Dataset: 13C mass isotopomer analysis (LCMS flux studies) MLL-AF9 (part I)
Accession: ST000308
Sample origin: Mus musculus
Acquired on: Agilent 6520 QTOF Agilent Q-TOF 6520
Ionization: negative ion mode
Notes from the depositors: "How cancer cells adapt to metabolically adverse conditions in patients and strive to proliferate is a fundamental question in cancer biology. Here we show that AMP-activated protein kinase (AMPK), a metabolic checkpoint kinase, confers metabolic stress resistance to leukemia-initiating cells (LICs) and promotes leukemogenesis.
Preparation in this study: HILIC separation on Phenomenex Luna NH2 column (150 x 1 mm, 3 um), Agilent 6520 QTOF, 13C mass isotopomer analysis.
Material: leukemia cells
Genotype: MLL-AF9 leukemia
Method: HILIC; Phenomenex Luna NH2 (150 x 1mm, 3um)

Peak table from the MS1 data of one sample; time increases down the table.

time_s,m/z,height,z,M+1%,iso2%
710,551.644,1.4e3,-,-,-
710,298.027,1.4e3,-,-,-
710,326.035,1.3e3,-,-,-
711,233.923,3.9e3,-,-,-
712,433.189,1.3e3,-,-,-
713,1066.324,2.3e3,1,42,53
713,214.913,2.3e3,-,-,-
713,550.644,1.9e3,-,-,-
713,551.640,1.4e3,-,-,-
713,252.053,1.3e3,-,-,-
715,332.915,3.8e3,-,-,-
715,329.921,2.2e3,-,-,-
717,289.061,1.2e3,-,-,-
719,465.147,1.6e3,-,-,-
720,329.092,1.4e3,-,-,-
723,792.568,1.7e3,-,-,-
725,207.067,1.9e3,-,-,-
725,328.060,1.5e3,-,-,-
726,327.035,2.2e3,-,-,-
726,195.809,1.3e3,-,-,-
727,326.060,4.6e3,-,-,-
727,260.918,3.3e3,1,13,-
727,818.588,2.4e3,-,-,-
727,261.057,1.5e3,-,-,-
727,329.088,1.5e3,-,-,-
732,310.900,1.5e3,-,-,-
733,507.205,1.6e3,1,37,-
735,132.885,1.8e3,-,-,-
735,770.533,1.4e3,-,-,-
737,261.055,1.7e3,-,-,-
737,452.165,1.6e3,1,28,-
739,259.920,4.8e3,-,-,-
740,276.931,3.7e3,-,-,-
740,324.091,1.6e3,-,-,-
740,380.905,1.3e3,-,-,-
740,792.572,1.2e3,-,-,-
741,324.094,1.9e3,-,-,-
741,347.093,1.4e3,-,-,-
742,171.138,1.3e3,-,-,-
744,313.907,2.3e3,-,-,-
744,271.097,1.3e3,-,-,-
745,243.062,1.4e3,-,-,-
745,285.090,1.4e3,-,-,-
745,522.110,1.3e3,-,-,-
746,795.549,2.7e3,-,-,-
746,192.958,2.4e3,-,-,-
746,289.056,1.6e3,-,-,-
746,391.023,1.5e3,-,-,-
746,282.065,1.4e3,-,-,-
747,249.032,4.8e3,-,-,-
747,288.058,3.3e3,-,-,-
747,151.026,2.7e3,-,-,-
747,356.993,1.6e3,-,-,-
748,267.071,5.1e3,1,26,-
748,345.088,2.9e3,-,-,-
750,274.140,3.2e3,-,-,-
750,148.862,1.6e3,-,-,-
750,337.897,1.6e3,-,-,-
751,388.130,1.9e3,-,-,-
751,465.151,1.7e3,-,-,-
751,113.023,1.4e3,-,-,-
752,329.092,1.8e3,-,-,-
752,306.076,1.5e3,-,-,-
753,804.564,1.7e3,-,-,-
753,769.536,1.3e3,-,-,-
753,372.134,1.2e3,-,-,-
754,794.547,5.1e3,-,-,-
754,331.102,2.2e3,-,-,-
754,231.062,1.7e3,-,-,-
754,338.897,1.4e3,-,-,-
754,195.810,1.2e3,-,-,-
755,470.254,1.9e3,-,-,-
755,211.077,1.5e3,-,-,-
755,330.080,1.5e3,-,-,-
755,819.592,1.3e3,-,-,-
756,209.078,3.4e3,-,-,-
759,174.105,4.0e3,-,-,-
759,248.042,1.5e3,-,-,-
762,96.019,2.3e3,-,-,-
762,148.861,1.5e3,-,-,-
763,174.955,1.4e3,-,-,-
763,69.009,1.3e3,-,-,-
764,391.287,1.2e3,-,-,-
765,210.931,5.5e3,-,-,-
765,796.544,2.5e3,-,-,-
765,472.247,1.3e3,-,-,-
766,347.087,1.5e3,-,-,-
767,146.865,4.0e3,-,-,-
767,465.142,1.6e3,-,-,-
767,579.078,1.3e3,-,-,-
768,768.531,2.5e3,-,-,-
768,337.898,2.0e3,-,-,-
769,192.957,2.4e3,-,-,-
769,396.862,1.3e3,-,-,-
770,338.893,1.7e3,-,-,-
771,130.888,4.9e3,-,-,-
771,128.892,3.9e3,-,-,-
771,159.844,2.5e3,-,-,-
771,132.885,2.3e3,-,-,-
771,161.841,2.2e3,-,-,-
